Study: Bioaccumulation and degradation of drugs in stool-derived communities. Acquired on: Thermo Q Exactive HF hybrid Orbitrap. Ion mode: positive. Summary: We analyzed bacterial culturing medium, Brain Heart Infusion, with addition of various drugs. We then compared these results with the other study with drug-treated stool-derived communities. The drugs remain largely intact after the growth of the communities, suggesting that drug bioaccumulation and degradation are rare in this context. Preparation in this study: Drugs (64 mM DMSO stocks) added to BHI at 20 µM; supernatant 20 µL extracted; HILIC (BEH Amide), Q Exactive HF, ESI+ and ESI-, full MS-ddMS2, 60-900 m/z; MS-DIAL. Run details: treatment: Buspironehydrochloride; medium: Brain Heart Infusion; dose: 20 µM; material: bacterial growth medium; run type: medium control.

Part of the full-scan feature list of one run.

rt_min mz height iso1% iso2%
0.78 227.1542 4.6e6 15 -
0.79 182.9852 2.9e7 5 13
0.79 179.1543 1.6e7 13 -
0.79 314.2074 1.3e7 15 2
0.79 140.0706 1.0e7 8 -
0.79 102.1280 9.9e6 - -
0.79 141.9586 8.5e6 - -
0.79 205.1700 5.1e6 17 -
0.80 213.1386 7.9e6 14 17
0.80 80.0251 7.0e6 - -
0.81 185.0969 4.7e6 10 -
0.83 165.1387 2.7e7 10 -
0.83 191.1542 1.0e7 11 -
0.83 293.1130 7.2e6 - -
0.84 96.5640 1.7e7 - -
0.84 81.0174 1.1e7 - -
0.85 386.2548 1.6e9 23 3
0.85 96.5623 1.9e7 - -
0.86 199.1229 9.7e6 19 -
0.87 185.0921 4.9e6 16 -
0.88 151.1230 2.8e7 11 -
0.88 211.1077 9.4e6 13 -
0.88 298.0968 7.2e7 12 4
0.88 228.1343 4.9e7 11 -
0.91 79.0217 1.2e8 - -
0.92 213.1233 4.6e6 11 -
0.92 243.1340 9.7e6 11 -
0.92 262.1186 5.5e6 18 -
0.93 185.1073 1.0e7 12 -
0.94 96.5643 7.3e6 - -
0.95 186.0761 5.5e6 13 -
0.96 183.0915 5.5e6 - -
0.97 220.1180 5.4e7 10 1
0.98 242.0999 5.7e6 10 -
0.99 225.1234 1.3e7 12 -
1.00 79.0217 7.6e7 - -
1.00 242.1499 6.8e7 9 1
1.00 199.1078 3.5e7 10 -
1.00 264.1319 1.2e7 12 -
1.03 411.2603 2.4e7 22 4
1.03 175.1078 1.3e7 7 -
1.03 86.0968 5.1e6 6 -
1.03 132.1020 1.9e7 6 -
1.04 185.0921 1.4e7 8 -
1.05 79.0216 7.8e7 - -
1.06 124.0394 4.0e7 6 -
1.06 330.2024 1.3e7 16 -
1.06 214.1186 1.3e7 9 -
1.06 427.2552 1.1e7 22 3
1.06 215.1390 6.0e6 11 -
1.07 102.1280 1.2e7 - -
1.09 227.1026 4.0e7 11 1
1.09 209.0921 9.9e6 11 -
1.09 140.0819 8.3e6 - -
1.09 246.0908 5.5e6 - -
1.10 150.0775 7.4e6 7 -
1.12 132.1020 7.4e6 - -
1.13 195.1492 5.0e6 13 -
1.14 170.0812 2.4e7 7 -
1.14 178.1339 1.1e7 10 -
1.15 79.0217 6.6e7 - -
1.15 171.0764 6.3e6 7 -
1.15 229.1183 5.5e6 10 -
1.15 212.1030 7.1e7 10 -
1.15 195.0765 2.5e7 9 -
1.16 226.1186 1.7e7 - -
1.17 184.1081 1.0e7 8 -
1.18 123.0918 6.9e6 - -
1.19 245.0955 6.5e7 9 4
1.19 181.0972 8.4e6 10 -
1.20 282.1197 5.0e6 11 -
1.22 79.0217 5.1e7 - -
1.22 137.1074 4.0e7 8 -
1.22 124.0871 9.0e6 - -
1.22 149.1074 8.5e6 9 -
1.22 88.1125 7.0e6 7 -
1.24 259.1078 5.2e6 - -
1.25 276.1344 4.2e7 15 1
1.25 228.1343 8.3e6 - -
1.26 86.0604 6.3e6 - -
1.27 124.0871 9.4e6 - -
1.28 86.0604 9.8e6 5 -
1.28 147.0765 9.4e6 6 -
1.30 206.1024 1.7e7 9 1
1.30 123.0918 1.7e7 - -
1.32 124.0871 1.1e7 - -
1.32 183.1129 7.9e6 - -
1.35 79.0217 4.4e7 - -
1.35 342.2025 4.9e6 19 -
1.37 123.0919 2.7e7 7 -
1.37 167.1180 4.9e6 - -
1.39 158.0813 1.3e7 - -
1.40 135.0918 7.9e6 - -
1.40 427.2553 7.7e6 21 3
1.41 79.0217 3.5e7 - -
1.41 227.1027 2.1e7 11 1
1.42 234.0850 5.5e6 9 -
1.44 158.0813 3.0e7 7 1
1.45 124.0871 1.1e7 - -
1.45 123.0918 9.2e6 - -
